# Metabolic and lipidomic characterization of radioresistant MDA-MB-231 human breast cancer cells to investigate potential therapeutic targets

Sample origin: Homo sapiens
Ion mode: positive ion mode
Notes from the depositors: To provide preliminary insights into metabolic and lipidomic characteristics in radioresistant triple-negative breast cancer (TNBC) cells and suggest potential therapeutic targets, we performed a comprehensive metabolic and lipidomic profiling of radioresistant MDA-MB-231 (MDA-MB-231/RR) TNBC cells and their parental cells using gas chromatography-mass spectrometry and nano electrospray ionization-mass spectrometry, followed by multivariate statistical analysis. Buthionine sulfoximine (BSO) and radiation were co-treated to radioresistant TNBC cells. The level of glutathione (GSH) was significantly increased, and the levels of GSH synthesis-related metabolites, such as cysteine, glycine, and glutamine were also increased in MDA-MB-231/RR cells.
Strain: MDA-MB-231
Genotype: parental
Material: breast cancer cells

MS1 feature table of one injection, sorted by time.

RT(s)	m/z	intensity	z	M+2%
71	561.1	1.9e4	-	-
71	677.0	1.9e4	-	-
71	774.1	1.8e4	-	-
71	775.6	1.7e4	-	-
71	1099.9	1.7e4	-	-
71	718.5	2.9e4	-	-
71	592.6	2.5e4	-	-
71	1034.4	2.3e4	-	-
71	623.2	1.8e4	-	-
71	675.7	1.7e4	-	-
71	732.1	3.5e4	-	-
71	986.7	1.8e4	-	-
71	686.1	1.7e4	-	-
71	1042.2	1.7e4	-	-
71	592.1	1.6e4	-	-
71	531.9	2.6e4	-	-
71	611.5	2.5e4	1	-
71	718.3	2.0e4	-	-
71	825.9	1.9e4	1	-
71	596.8	1.6e4	-	-
71	758.2	3.5e4	-	-
71	1014.0	3.0e4	1	-
71	1014.5	2.6e4	1	-
71	768.5	2.5e4	-	-
71	834.3	2.5e4	-	-
71	772.9	2.1e4	-	-
71	613.1	1.8e4	-	-
71	770.6	1.6e4	-	-
71	1038.0	2.3e4	-	-
71	798.2	2.0e4	-	-
71	1060.3	1.7e4	-	-
71	831.1	1.7e4	-	-
71	704.7	1.7e4	-	-
71	833.8	1.6e4	-	-
72	610.9	3.4e4	-	-
72	578.1	3.1e4	-	-
72	676.1	2.9e4	-	-
72	808.6	2.9e4	-	-
72	608.6	2.7e4	-	-
72	504.6	2.1e4	-	-
72	799.5	2.0e4	-	-
72	642.4	1.6e4	-	-
72	1007.3	1.6e4	-	-
72	1009.5	3.3e4	-	-
72	776.7	1.9e4	-	-
72	1044.6	1.6e4	-	-
72	600.6	1.6e4	-	-
72	820.4	3.1e4	-	-
72	783.6	2.9e4	-	-
72	1036.6	2.6e4	-	-
72	626.1	1.7e4	-	-
72	895.6	3.0e4	-	-
72	896.2	2.7e4	-	-
72	609.5	2.3e4	-	-
72	944.0	2.2e4	-	-
72	669.5	2.1e4	-	-
72	522.9	1.9e4	-	-
72	1168.7	1.8e4	-	-
72	600.3	1.8e4	-	-
72	825.9	1.7e4	-	-
72	580.1	1.6e4	-	-
72	985.3	2.6e4	-	-
72	815.3	2.5e4	-	-
72	792.5	2.2e4	-	-
72	810.8	2.2e4	-	-
72	1114.8	2.0e4	-	-
72	808.0	1.6e4	-	-
72	754.5	1.6e4	-	-
72	797.4	2.1e4	-	-
72	822.8	2.1e4	-	-
72	719.5	1.9e4	-	-
72	770.4	1.7e4	-	-
72	522.3	1.7e4	-	-
72	794.5	2.6e4	-	-
72	790.4	2.5e4	-	-
72	1037.1	2.4e4	1	-
72	609.0	2.3e4	-	-
72	822.9	2.3e4	-	-
72	920.4	2.2e4	-	-
73	706.5	2.7e4	1	-
73	831.5	1.9e4	-	-
73	1156.0	1.7e4	-	-
73	832.9	2.7e4	-	-
73	586.1	2.3e4	-	-
73	834.5	2.1e4	-	-
73	816.1	2.1e4	-	-
73	775.4	2.0e4	-	-
73	1103.2	1.9e4	-	-
73	780.4	2.0e4	-	-
73	613.3	1.6e4	-	-
73	733.2	2.8e4	-	-
73	625.1	2.2e4	-	-
73	986.3	2.1e4	-	-
73	944.3	1.9e4	-	-
73	561.0	1.8e4	-	-
73	1072.2	1.7e4	-	-
73	600.7	1.7e4	-	-
73	1044.2	1.6e4	-	-
73	796.7	2.5e4	-	-
73	735.8	2.3e4	-	-
73	1042.0	1.7e4	-	-
73	532.1	3.1e4	-	-
73	895.2	2.2e4	-	-
73	612.2	1.9e4	-	-
73	586.2	1.9e4	-	-
73	821.0	2.7e4	-	-
73	832.8	2.6e4	-	-
73	834.7	2.5e4	1	-
73	1040.4	2.0e4	1	-
73	707.5	1.9e4	-	-
73	986.1	1.8e4	1	-
73	627.0	1.8e4	-	-
73	537.2	1.8e4	-	-
73	750.3	1.7e4	-	-
73	1086.8	1.7e4	-	-
73	523.0	1.6e4	-	-
73	718.7	2.9e4	-	-
73	817.2	2.9e4	-	-
73	1036.4	2.2e4	-	-
73	670.8	1.9e4	-	-
73	721.6	1.9e4	-	-
73	769.2	1.6e4	-	-
73	626.7	1.6e4	-	-
74	1169.1	1.6e4	-	-
74	734.5	3.4e4	-	-
74	508.6	3.0e4	-	-
74	576.5	2.6e4	-	-
74	794.4	2.2e4	-	-
74	983.3	2.0e4	-	-
74	833.1	2.0e4	-	-
74	776.5	2.0e4	-	-
74	810.0	1.8e4	-	-
74	1088.5	1.7e4	-	-
74	813.9	1.9e4	-	-
74	813.5	1.7e4	-	-
74	706.1	1.7e4	-	-
74	577.6	2.5e4	-	-
74	748.7	2.4e4	-	-
74	703.5	2.2e4	-	-
74	592.3	1.8e4	-	-
74	687.1	1.7e4	-	-
74	1169.7	1.6e4	-	-
74	579.8	2.4e4	-	-
74	1043.4	2.0e4	-	-
74	817.8	2.9e4	-	-
74	768.5	2.8e4	-	-
74	774.9	2.2e4	-	-
74	684.1	1.9e4	-	-
74	944.7	1.9e4	-	-
74	810.5	2.7e4	-	-
74	718.5	2.6e4	-	-
74	706.5	2.3e4	-	-
74	748.4	2.1e4	1	-
74	1082.9	1.9e4	-	-
74	797.3	1.9e4	-	-
74	793.2	1.7e4	-	-
74	685.8	1.7e4	-	-
74	626.1	1.6e4	-	-
74	531.6	1.6e4	-	-
75	813.2	2.0e4	-	-
75	680.3	1.8e4	-	-
75	1056.9	1.8e4	-	-
75	773.7	1.7e4	-	-
75	611.0	2.9e4	-	-
75	783.7	2.7e4	-	-
75	910.1	2.5e4	-	-
75	1008.6	2.0e4	-	-
75	777.2	1.8e4	-	-
75	898.1	2.2e4	-	-
75	746.2	2.0e4	-	-
75	608.3	2.0e4	-	-
75	828.4	1.8e4	-	-
75	592.6	1.8e4	-	-
75	759.2	3.0e4	-	-
75	1034.8	2.2e4	-	-
75	780.5	1.9e4	-	-
75	609.7	1.9e4	-	-
75	1087.8	1.8e4	1	-
75	746.6	3.3e4	1	-
75	733.5	3.3e4	-	-
75	985.4	3.2e4	-	-
75	735.7	2.1e4	-	-
75	806.3	2.1e4	1	-
75	896.0	1.9e4	-	-
75	703.5	1.9e4	-	-
75	1033.1	1.7e4	-	-
75	800.0	2.8e4	-	-
75	1054.2	1.8e4	-	-
75	835.3	1.7e4	-	-
75	686.7	1.7e4	-	-
75	831.1	1.6e4	-	-
75	594.5	2.5e4	-	-
75	625.1	2.0e4	-	-
75	685.1	2.3e4	-	-
75	775.1	2.2e4	-	-
75	593.2	2.2e4	-	-
75	1043.9	1.9e4	-	-
75	537.1	1.9e4	-	-
75	781.8	1.6e4	-	-
75	1043.2	1.6e4	-	-
76	796.9	2.1e4	-	-
76	752.3	1.8e4	-	-
76	836.6	1.6e4	-	-
76	734.6	3.5e4	-	-
76	759.7	3.3e4	-	-
76	1014.2	3.2e4	1	-
76	617.1	2.3e4	-	-
76	769.5	2.0e4	1	-
76	798.5	2.0e4	-	-
76	607.1	1.8e4	-	-
76	1014.9	1.8e4	-	-
76	598.6	1.7e4	-	-
76	734.3	2.8e4	-	-
76	704.5	2.5e4	1	-
76	719.8	2.5e4	-	-
76	598.9	2.4e4	1	-
76	1070.3	2.2e4	-	-
76	756.5	2.1e4	-	-
76	832.1	2.1e4	-	-
76	835.2	2.0e4	1	-
76	810.1	1.8e4	-	-
76	1070.1	1.8e4	-	-
76	676.3	1.7e4	-	-
76	1055.9	1.7e4	-	-
76	608.9	3.0e4	-	-
76	1168.4	2.6e4	1	-
76	769.5	2.0e4	1	-
76	986.4	1.9e4	-	-
76	504.7	1.9e4	-	-
76	812.6	1.8e4	-	-
76	687.2	1.8e4	-	-
76	671.3	1.8e4	-	-
76	1067.3	1.8e4	-	-
76	550.7	1.7e4	-	-
76	1019.4	1.7e4	-	-
76	614.8	1.6e4	-	-
76	895.9	3.0e4	-	-
76	1036.0	2.9e4	-	-
76	610.3	2.6e4	-	-
76	735.5	2.5e4	-	-
76	794.6	2.3e4	-	-
76	985.7	1.9e4	-	-
76	1034.0	1.8e4	-	-
76	824.2	1.7e4	-	-
76	1041.8	1.6e4	-	-
76	960.1	1.6e4	-	-
76	840.5	1.6e4	-	-
76	758.1	3.1e4	-	-
76	563.8	2.9e4	1	-
76	594.1	2.3e4	-	-
76	719.7	2.1e4	-	-
76	627.6	1.8e4	-	-
76	533.1	1.7e4	-	-
76	817.3	2.5e4	-	-
76	706.5	2.2e4	-	-
76	772.9	2.1e4	-	-
76	832.3	2.0e4	-	-
76	808.2	1.8e4	-	-
76	1045.2	1.7e4	-	-
76	1039.6	1.7e4	-	-
76	1033.3	1.7e4	-	-
76	578.0	3.3e4	-	-
76	817.0	2.8e4	-	-
76	824.4	2.3e4	1	-
76	825.2	2.2e4	-	-
76	811.4	1.9e4	-	-
76	1129.5	1.8e4	-	-
76	813.0	1.7e4	-	-
76	789.6	3.3e4	-	-
76	1035.5	3.2e4	-	-
76	1007.4	2.2e4	-	-
76	607.2	2.1e4	-	-
76	1040.0	1.9e4	-	-
77	578.6	3.5e4	-	-
77	809.1	2.3e4	-	-
77	684.0	2.2e4	-	-
77	611.8	2.1e4	-	-
77	744.4	1.9e4	-	-
77	721.0	1.7e4	-	-
77	1042.4	1.7e4	1	-
77	804.5	3.1e4	-	-
77	627.0	2.3e4	-	-
77	744.5	2.1e4	-	-
77	835.4	2.0e4	-	-
77	641.3	1.8e4	-	-
77	522.1	1.8e4	-	-
77	806.4	1.6e4	-	-
77	535.2	1.6e4	-	-
77	585.1	2.8e4	-	-
77	774.5	2.3e4	-	-
77	677.3	2.3e4	1	-
77	806.4	2.2e4	-	-
77	1038.0	1.8e4	-	-
77	600.8	1.6e4	-	-
77	610.8	3.2e4	-	-
77	782.9	2.0e4	-	-
77	504.6	1.9e4	-	-
77	812.4	1.8e4	-	-
77	1043.8	1.6e4	-	-
77	624.6	1.6e4	-	-
77	754.5	1.6e4	-	-
77	595.8	2.2e4	-	-
77	707.6	1.8e4	-	-
77	752.3	1.7e4	-	-
77	532.3	3.2e4	-	-
77	810.6	2.9e4	-	-
77	814.5	2.9e4	-	-
77	615.0	2.2e4	-	-
77	748.6	2.2e4	-	-
77	586.1	1.8e4	-	-
77	1170.4	1.7e4	-	-
77	1044.5	1.6e4	1	-
77	505.6	1.6e4	-	-
77	1036.9	2.8e4	-	-
77	823.1	1.9e4	-	-
77	705.6	1.6e4	-	-
77	532.1	3.4e4	-	-
77	768.5	2.3e4	-	-
77	796.6	2.1e4	-	-
77	822.0	1.9e4	-	-
77	894.9	1.8e4	-	-
78	576.1	2.7e4	-	-
78	684.3	2.0e4	-	-
78	1071.3	2.0e4	1	-
78	777.4	1.9e4	1	-
78	671.7	1.7e4	-	-
78	815.3	2.3e4	-	-
78	1087.4	2.0e4	-	-
78	706.8	1.9e4	-	-
78	763.2	1.6e4	-	-
78	1035.3	2.7e4	-	-
78	815.1	2.6e4	-	-
78	593.0	2.5e4	-	-
78	790.7	2.5e4	-	-
78	707.7	1.7e4	-	-
78	806.7	1.7e4	-	-
78	780.3	1.6e4	-	-
78	1009.0	3.2e4	-	-
78	718.4	2.5e4	-	-
78	1037.5	2.2e4	1	-
78	775.4	2.1e4	-	-
78	1041.4	2.0e4	-	-
78	784.0	2.0e4	-	-
78	826.5	1.8e4	-	-
78	798.2	1.6e4	-	-
78	1066.5	2.1e4	-	-
78	730.5	1.9e4	-	-
78	535.3	1.8e4	-	-
78	707.5	1.7e4	-	-
78	1038.3	1.7e4	-	-
78	1044.7	1.6e4	1	-
78	564.2	3.5e4	-	-
78	831.1	1.8e4	-	-
78	626.3	1.7e4	-	-
78	773.0	1.7e4	-	-
78	616.4	1.6e4	-	-
78	774.8	2.4e4	-	-
78	895.2	2.4e4	-	-
78	795.6	2.1e4	-	-
78	823.2	2.1e4	-	-
78	562.4	2.0e4	-	-
78	1015.3	2.0e4	-	-
78	831.1	1.9e4	-	-
78	606.3	1.6e4	-	-
78	579.7	2.0e4	-	-
78	611.9	1.9e4	-	-
78	640.1	1.7e4	-	-
78	585.4	1.7e4	-	-
78	1070.4	1.7e4	-	-
79	814.8	2.7e4	1	-
79	797.5	2.1e4	-	-
79	596.0	2.1e4	-	-
79	565.2	2.0e4	-	-
79	931.9	1.8e4	-	-
79	686.7	1.7e4	-	-
79	705.5	1.6e4	-	-
79	593.7	1.6e4	-	-
79	896.2	2.8e4	1	-
79	596.0	2.5e4	-	-
79	772.6	2.1e4	1	-
79	522.4	1.8e4	-	-
79	768.6	1.7e4	-	-
79	580.1	1.7e4	-	-
79	1070.8	1.7e4	-	-
79	523.4	1.6e4	-	-
79	773.3	1.6e4	-	-
79	832.8	2.4e4	-	-
79	732.1	2.1e4	-	-
79	613.2	1.7e4	-	-
79	834.3	1.6e4	-	-
79	792.5	2.3e4	-	-
79	824.8	2.2e4	-	-
79	537.4	2.0e4	-	-
79	811.8	2.0e4	-	-
79	626.7	1.8e4	-	-
79	1032.4	1.8e4	-	-
79	582.9	1.7e4	-	-
79	985.3	2.7e4	1	-
79	821.1	2.6e4	-	-
79	676.1	1.8e4	1	-
